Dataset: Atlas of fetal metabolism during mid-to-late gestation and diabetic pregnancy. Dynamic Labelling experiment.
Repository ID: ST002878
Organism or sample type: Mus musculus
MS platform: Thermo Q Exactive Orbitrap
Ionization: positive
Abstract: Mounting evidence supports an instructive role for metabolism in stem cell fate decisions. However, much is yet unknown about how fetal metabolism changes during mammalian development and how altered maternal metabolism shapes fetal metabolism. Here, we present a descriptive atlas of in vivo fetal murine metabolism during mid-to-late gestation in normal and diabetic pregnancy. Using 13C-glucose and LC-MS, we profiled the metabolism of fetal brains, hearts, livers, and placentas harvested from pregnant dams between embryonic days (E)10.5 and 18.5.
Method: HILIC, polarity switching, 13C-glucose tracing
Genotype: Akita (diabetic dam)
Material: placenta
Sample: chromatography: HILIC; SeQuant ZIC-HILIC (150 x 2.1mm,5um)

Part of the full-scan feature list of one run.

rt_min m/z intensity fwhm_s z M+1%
8.20 137.0648 7.1e3 27 - -
8.20 471.9988 6.9e3 13 - -
8.20 143.0812 6.6e3 195 - -
8.20 185.1531 6.4e3 33 - -
8.25 327.0079 8.4e4 23 - -
8.25 424.0627 5.8e4 16 - -
8.25 569.0533 5.7e4 20 - -
8.25 450.0166 5.4e4 20 - -
8.25 446.0445 5.1e4 16 - -
8.25 213.0936 4.1e4 79 - -
8.25 205.0345 3.9e4 20 - -
8.25 223.0738 3.8e4 16 - -
8.25 161.9922 3.7e4 23 - -
8.25 290.1447 3.3e4 17 - -
8.25 468.0267 3.3e4 20 - -
8.25 798.7715 2.9e4 27 - -
8.25 262.1023 2.5e4 23 - -
8.25 488.0007 2.0e4 16 - -
8.25 212.1081 2.0e4 61 - -
8.25 343.0108 1.9e4 16 - -
8.25 591.0353 1.8e4 13 - -
8.25 314.1220 1.7e4 13 - -
8.25 264.0890 1.6e4 20 - -
8.25 609.0454 1.6e4 13 - -
8.25 319.1599 1.5e4 13 - -
8.25 710.0717 1.5e4 13 - -
8.25 375.0947 1.4e4 20 - -
8.25 143.0232 1.4e4 20 - -
8.25 423.1807 1.3e4 53 - -
8.25 490.0082 1.2e4 13 - -
8.25 342.9820 8.8e3 13 - -
8.25 320.9998 7.9e3 17 - -
8.25 393.2843 6.4e3 123 - -
8.25 245.1487 5.7e3 23 - -
8.31 353.1127 9.0e4 16 - -
8.31 214.0981 6.6e4 72 - -
8.31 212.1044 5.2e4 23 - -
8.31 148.0713 4.6e4 13 - -
8.31 262.1386 4.0e4 16 - -
8.31 304.1602 3.7e4 16 - -
8.31 245.0733 3.4e4 13 - -
8.31 220.0029 3.4e4 23 - -
8.31 798.9530 3.2e4 23 - -
8.31 798.8624 3.0e4 27 - -
8.31 799.0456 2.9e4 23 - -
8.31 639.1211 2.0e4 20 - -
8.31 878.6476 2.0e4 20 - -
8.31 230.1857 2.0e4 16 - -
8.31 320.2167 1.8e4 13 - -
8.31 420.1611 1.5e4 23 - -
8.31 248.0870 1.0e4 16 - -
8.31 205.0814 9.9e3 13 - -
8.31 798.6800 9.6e3 30 - -
8.31 732.7094 9.1e3 23 - -
8.31 559.1553 8.6e3 34 - -
8.31 119.0854 7.6e3 364 - -
8.31 191.1635 6.1e3 30 - -
8.31 283.2814 5.3e3 61 - -
8.36 335.0723 8.6e4 20 1 10
8.36 275.1701 3.8e4 13 - -
8.36 268.1017 3.3e4 16 - -
8.36 422.2226 2.9e4 13 - -
8.36 253.0076 2.1e4 27 - -
8.36 732.4578 1.9e4 27 - -
8.36 732.2904 1.8e4 23 3 133
8.36 810.5958 1.5e4 34 - -
8.36 878.7474 1.4e4 17 - -
8.36 810.5039 1.4e4 30 - -
8.36 303.1762 1.4e4 10 - -
8.36 444.9584 1.3e4 13 - -
8.36 732.2080 1.2e4 20 3 144
8.36 743.0455 1.1e4 20 - -
8.36 393.1178 7.5e3 43 - -
8.36 340.0264 6.9e3 20 - -
8.42 175.0821 6.6e4 17 - -
8.42 137.0454 3.3e4 20 - -
8.42 305.9478 3.0e4 23 - -
8.42 124.9373 2.9e4 47 - -
8.42 377.1440 2.6e4 30 - -
8.42 799.2266 2.1e4 27 - -
8.42 349.0528 1.3e4 17 - -
8.42 799.3160 1.2e4 20 - -
8.42 321.9503 1.1e4 23 - -
8.42 810.7768 1.1e4 24 - -
8.42 179.0481 7.2e3 37 - -
8.42 343.9326 6.5e3 20 - -
8.42 376.1404 4.8e3 20 - -
8.47 293.0965 7.1e4 17 - -
8.47 147.1124 4.2e4 20 - -
8.47 152.0702 3.1e4 23 - -
8.47 372.1885 2.9e4 30 - -
8.47 110.0602 2.4e4 27 - -
8.47 748.2946 2.1e4 17 - -
8.47 283.9660 2.0e4 20 - -
8.47 191.0656 2.0e4 20 - -
8.47 145.0492 1.8e4 74 - -
8.47 337.1516 1.1e4 27 - -
8.47 309.0934 1.1e4 43 - -
8.47 401.9163 9.6e3 13 - -
8.47 176.9611 9.3e3 20 - -
8.47 151.0693 5.4e3 14 - -
8.53 338.0747 8.1e4 17 - -
8.53 262.9059 3.9e4 24 - -
8.53 234.1438 3.2e4 31 - -
8.53 298.1359 2.7e4 17 - -
8.53 380.8561 1.6e4 17 - -
8.53 300.8904 1.4e4 31 - -
8.53 482.1956 1.4e4 17 - -
8.53 382.8639 1.3e4 20 - -
8.53 220.0572 1.2e4 20 - -
8.53 115.0486 1.1e4 20 - -
8.53 423.8983 1.1e4 13 - -
8.53 83.0859 1.1e4 121 - -
8.53 158.9216 1.0e4 31 - -
8.53 207.0046 9.3e3 17 - -
8.53 213.1227 9.3e3 78 - -
8.53 810.4116 7.9e3 20 - -
8.53 278.8795 7.0e3 17 - -
8.53 333.0848 5.5e3 31 - -
8.53 213.0475 4.9e3 14 - -
8.59 109.0285 6.4e4 24 1 12
8.59 562.1522 6.0e4 20 1 24
8.59 219.1333 1.3e4 20 - -
8.59 584.1341 1.1e4 14 - -
8.59 112.0386 1.0e4 23 - -
8.59 322.8722 8.2e3 31 - -
8.59 244.8953 7.8e3 31 - -
8.59 315.1843 3.8e3 14 - -
8.64 447.0655 8.3e4 17 - -
8.64 346.0394 4.2e4 20 - -
8.64 233.1487 3.9e4 13 - -
8.64 289.1607 2.8e4 13 - -
8.64 293.0832 2.7e4 17 - -
8.64 178.9921 2.4e4 20 - -
8.64 247.1391 2.1e4 13 - -
8.64 256.0740 1.2e4 27 - -
8.64 469.0475 8.5e3 13 - -
8.64 286.0279 7.3e3 20 - -
8.64 354.0342 6.5e3 44 - -
8.64 183.9741 4.1e3 20 - -
8.70 283.0178 5.4e4 28 1 14
8.70 204.1337 4.6e4 17 - -
8.70 631.1467 3.9e4 17 - -
8.70 304.9996 1.7e4 24 - -
8.70 653.1284 1.5e4 14 - -
8.70 289.0378 6.9e3 24 - -
8.70 249.0457 6.3e3 20 - -
8.70 121.0283 4.6e3 21 - -
8.70 166.0858 4.5e3 48 - -
8.70 136.1117 4.4e3 45 - -
8.70 133.1009 4.4e3 35 - -
8.70 332.1842 3.8e3 24 - -
8.75 164.9296 7.7e4 80 - -
8.75 506.0965 7.6e4 17 1 17
8.75 313.0281 3.9e4 17 - -
8.75 290.1447 3.6e4 17 - -
8.75 237.0149 3.0e4 17 - -
8.75 140.9944 1.9e4 17 - -
8.75 116.1433 1.5e4 24 - -
8.75 180.9035 1.4e4 52 - -
8.75 222.0146 1.4e4 17 - -
8.75 528.0779 1.3e4 14 - -
8.75 285.1198 1.0e4 27 - -
8.75 191.0100 8.4e3 14 - -
8.75 246.0357 7.2e3 24 - -
8.75 203.1831 4.4e3 34 - -
8.81 193.0942 8.7e4 28 1 9
8.81 273.0358 4.1e4 21 - -
8.81 261.1200 3.9e4 86 1 13
8.81 244.0783 3.1e4 14 - -
8.81 181.0078 1.6e4 30 - -
8.81 144.9926 1.5e4 38 - -
8.81 139.0386 1.3e4 17 - -
8.81 219.0259 1.3e4 14 - -
8.81 338.1430 1.2e4 45 - -
8.81 281.0289 1.2e4 14 - -
8.81 335.0100 1.0e4 21 - -
8.81 708.2523 1.0e4 38 - -
8.81 85.0288 9.9e3 35 - -
8.81 252.9918 8.5e3 21 - -
8.81 319.1600 7.8e3 21 - -
8.81 234.0640 6.3e3 34 - -
8.81 306.8694 3.5e3 24 - -
8.87 262.1500 6.0e4 14 - -
8.87 303.0462 1.4e4 28 - -
8.87 265.0074 1.2e4 17 - -
8.87 284.8876 8.7e3 55 - -
8.87 346.1229 7.8e3 14 - -
8.87 129.1384 6.3e3 59 - -
8.87 647.1134 6.2e3 17 - -
8.87 238.1792 4.5e3 80 - -
8.87 138.0658 4.4e3 76 - -
8.93 522.2007 6.4e4 24 1 18
8.93 325.1115 4.9e4 27 1 19
8.93 730.2345 3.0e4 28 1 29
8.93 487.1636 1.7e4 24 - -
8.93 286.9892 1.5e4 17 - -
8.93 353.1331 1.2e4 14 - -
8.93 198.0270 1.1e4 14 - -
8.93 329.1554 1.0e4 20 - -
8.93 428.0776 9.6e3 14 - -
8.93 94.0654 6.4e3 314 - -
8.93 406.2010 5.4e3 66 - -
8.93 105.0700 4.4e3 24 - -
8.93 316.1870 4.3e3 72 - -
8.99 584.0865 8.5e4 21 1 23
8.99 589.0419 7.1e4 21 1 23
8.99 422.0342 5.9e4 21 - -
8.99 144.9818 4.9e4 284 - -
8.99 611.0236 4.5e4 21 1 25
8.99 97.0287 3.6e4 21 - -
8.99 426.9896 2.8e4 21 - -
8.99 112.1081 1.8e4 55 - -
8.99 567.0599 1.6e4 14 - -
8.99 404.0936 1.5e4 14 - -
8.99 618.0715 1.4e4 21 - -
8.99 274.9703 1.4e4 14 - -
8.99 543.1299 1.3e4 24 - -
8.99 738.2430 1.3e4 17 - -
8.99 290.1701 1.3e4 14 - -
8.99 590.1063 1.1e4 14 - -
8.99 292.9811 1.0e4 14 - -
8.99 587.0968 1.0e4 14 - -
8.99 595.0616 9.8e3 20 - -
8.99 592.0517 9.1e3 14 - -
8.99 307.0317 8.6e3 14 - -
8.99 790.8774 6.9e3 28 - -
8.99 218.1242 6.8e3 14 - -
8.99 614.0329 6.4e3 14 - -
8.99 330.0715 6.4e3 69 - -
8.99 202.8853 5.4e3 28 - -
8.99 340.8821 5.4e3 28 - -
8.99 369.0216 5.0e3 14 - -
8.99 232.0400 4.4e3 21 - -
8.99 445.1182 3.7e3 28 - -
8.99 183.1376 3.5e3 31 - -
9.04 205.1178 7.6e4 14 - -
9.04 102.1279 3.3e4 28 - -
9.04 471.0570 3.3e4 14 - -
9.04 261.1546 2.9e4 14 - -
9.04 298.0515 2.6e4 14 - -
9.04 186.9115 2.6e4 66 - -
9.04 617.9457 2.1e4 17 - -
9.04 220.9245 2.0e4 80 - -
9.04 445.1630 1.9e4 24 - -
9.04 633.0052 1.8e4 17 - -
9.04 201.0979 1.5e4 14 - -
9.04 493.0390 1.4e4 14 - -
9.04 617.8205 1.4e4 17 - -
9.04 226.9036 1.3e4 56 - -
9.04 705.9369 1.3e4 14 - -
9.04 116.1069 1.1e4 142 - -
9.04 242.9064 1.1e4 66 - -
9.04 790.6454 8.8e3 93 - -
9.04 246.9209 5.5e3 45 - -
9.04 125.0595 5.3e3 82 - -
9.04 617.0434 5.1e3 14 - -
9.10 289.1607 5.0e4 17 - -
9.10 538.0809 1.7e4 14 - -
9.10 706.0804 1.6e4 17 - -
9.10 492.2393 1.5e4 14 - -
9.10 618.1964 1.4e4 14 - -
9.10 706.2238 1.2e4 17 - -
9.10 706.3660 8.2e3 24 - -
9.10 282.0996 6.8e3 31 - -
9.10 264.8884 4.2e3 14 - -
9.10 124.0867 4.1e3 21 - -
9.16 152.0563 5.8e4 21 - -
9.16 386.0455 3.8e4 17 - -
9.16 408.0274 1.4e4 14 - -
9.22 225.0150 7.5e4 17 - -
9.22 243.0731 4.8e4 25 - -
9.22 304.9996 4.7e4 21 - -
9.22 207.0048 3.5e4 17 - -
9.22 109.0285 2.1e4 17 - -
9.22 145.0967 1.6e4 28 - -
9.22 133.0586 1.5e4 14 - -
9.22 265.0551 1.4e4 28 - -
9.22 140.0103 1.2e4 14 - -
9.22 278.0625 1.2e4 14 - -
9.22 326.9815 1.2e4 14 - -
9.22 333.0566 1.1e4 24 - -
9.22 161.1361 3.5e3 28 - -
9.28 595.9324 4.5e4 21 2 53
9.28 262.0495 4.0e4 14 - -
9.28 315.0785 3.7e4 14 - -
9.28 596.1843 3.7e4 24 - -
9.28 596.3095 3.2e4 17 - -
9.28 953.6935 2.2e4 21 - -
9.28 794.2424 2.0e4 21 3 163
9.28 139.1226 9.3e3 188 - -
9.28 671.9225 8.1e3 14 - -
9.28 117.0697 6.2e3 188 - -
9.28 594.8079 6.0e3 14 - -
9.28 196.1803 5.3e3 24 - -
9.28 335.1563 5.1e3 56 - -
9.28 415.2095 4.1e3 31 - -
9.28 173.1362 3.8e3 25 - -
9.28 123.0915 3.5e3 25 - -
9.34 551.9645 8.4e4 17 1 15
9.34 681.0665 7.5e4 24 - -
9.34 681.2097 7.3e4 21 - -
9.34 680.9230 6.8e4 21 - -
9.34 681.3528 6.0e4 21 - -
9.34 291.1539 5.0e4 14 - -
9.34 596.0587 4.7e4 21 - -
9.34 953.0917 4.4e4 14 - -
9.34 573.9464 3.5e4 17 - -
9.34 295.1488 3.2e4 17 - -
9.34 212.1046 3.2e4 73 - -
9.34 794.4096 3.2e4 21 3 85
9.34 126.0912 3.0e4 52 - -
9.34 681.4962 3.0e4 17 - -
9.34 315.1845 2.7e4 14 - -
9.34 953.2907 2.7e4 21 - -
9.34 680.7797 2.3e4 17 - -
9.34 952.8904 2.3e4 24 1 31
9.34 953.4921 2.1e4 24 - -
9.34 148.0600 1.9e4 48 - -
9.34 681.6395 1.4e4 21 - -
9.34 143.1175 1.4e4 24 - -
9.34 520.2509 1.2e4 14 - -
9.34 567.9671 1.1e4 14 - -
9.34 794.0754 1.0e4 45 - -
9.34 112.0758 8.6e3 90 - -
9.34 596.5599 8.0e3 17 - -
9.34 594.6836 7.3e3 21 - -
9.34 115.0502 4.5e3 31 - -
9.34 114.1276 4.4e3 76 - -
9.39 343.1904 3.3e4 14 - -
9.39 262.1383 2.9e4 14 - -
9.39 122.0810 1.7e4 318 - -
9.39 952.6897 1.4e4 17 - -
9.39 595.8077 7.4e3 38 - -
9.39 594.5574 7.0e3 21 - -
9.39 290.0971 6.6e3 14 - -
9.39 342.1380 4.6e3 17 - -
9.39 137.0246 4.5e3 56 - -
9.45 290.1447 4.3e4 17 - -
9.45 667.2258 2.0e4 28 1 31
9.45 487.1638 9.3e3 21 - -
9.45 266.8959 4.9e3 45 - -
9.51 689.2080 7.3e4 24 1 26
9.51 684.2527 4.8e4 24 1 33
9.51 144.9271 4.4e4 59 - -
9.51 710.2179 3.9e4 21 - -
9.51 192.0496 2.4e4 17 - -
9.51 827.9189 2.2e4 31 3 154
9.51 621.1907 2.0e4 17 2 73
9.51 325.1115 1.9e4 28 - -
9.51 710.5040 1.6e4 38 - -
9.51 993.3027 1.2e4 21 - -
9.51 304.8982 7.5e3 35 - -
9.51 711.1892 5.7e3 14 - -
9.51 340.8813 4.9e3 17 - -
9.51 194.0976 4.8e3 14 - -
9.51 264.8882 3.4e3 14 - -
9.56 709.9316 5.8e4 28 - -
9.56 710.0744 5.6e4 24 - -
9.56 744.0794 5.3e4 14 1 26
9.56 304.1602 5.2e4 18 - -
9.56 709.7888 4.3e4 21 - -
9.56 828.0863 3.6e4 28 - -
9.56 710.3616 3.3e4 17 - -
9.56 621.3158 2.9e4 17 - -
9.56 621.4415 2.7e4 24 - -
9.56 146.1172 2.6e4 28 - -
9.56 993.5036 2.4e4 14 - -
9.56 709.6452 2.2e4 31 - -
9.56 828.4199 2.1e4 18 - -
9.56 993.7038 1.8e4 28 - -
9.56 112.1081 1.7e4 44 - -
9.56 621.5668 1.5e4 28 - -
9.56 993.9042 1.3e4 17 - -
9.56 827.7508 1.1e4 27 1 45
9.56 621.0651 1.0e4 18 - -
9.56 994.1047 1.0e4 14 - -
9.56 274.9092 9.4e3 42 - -
9.56 649.2155 9.1e3 24 - -
9.56 790.5687 6.9e3 93 - -
9.56 244.9318 6.4e3 45 - -
9.56 621.8162 6.4e3 18 - -
9.56 140.9587 4.9e3 17 - -
9.56 202.8852 4.4e3 17 - -
9.63 209.0681 2.2e4 24 - -
9.63 168.9456 1.1e4 52 - -
9.63 212.0327 8.2e3 59 - -
9.63 266.9135 5.9e3 17 - -
9.63 250.8910 4.9e3 14 - -
9.68 208.9817 2.8e4 17 - -
9.68 230.9634 2.3e4 17 - -
9.68 404.0238 1.2e4 14 - -
9.74 260.1959 8.0e4 17 - -
9.74 221.1487 6.9e4 17 - -
9.74 186.9997 5.3e4 20 - -
9.74 327.0783 3.4e4 10 - -
9.74 140.9944 3.1e4 17 - -
9.79 308.0898 8.4e4 20 1 15
9.79 276.1947 8.1e4 846 1 21
9.79 590.0881 3.9e4 17 - -
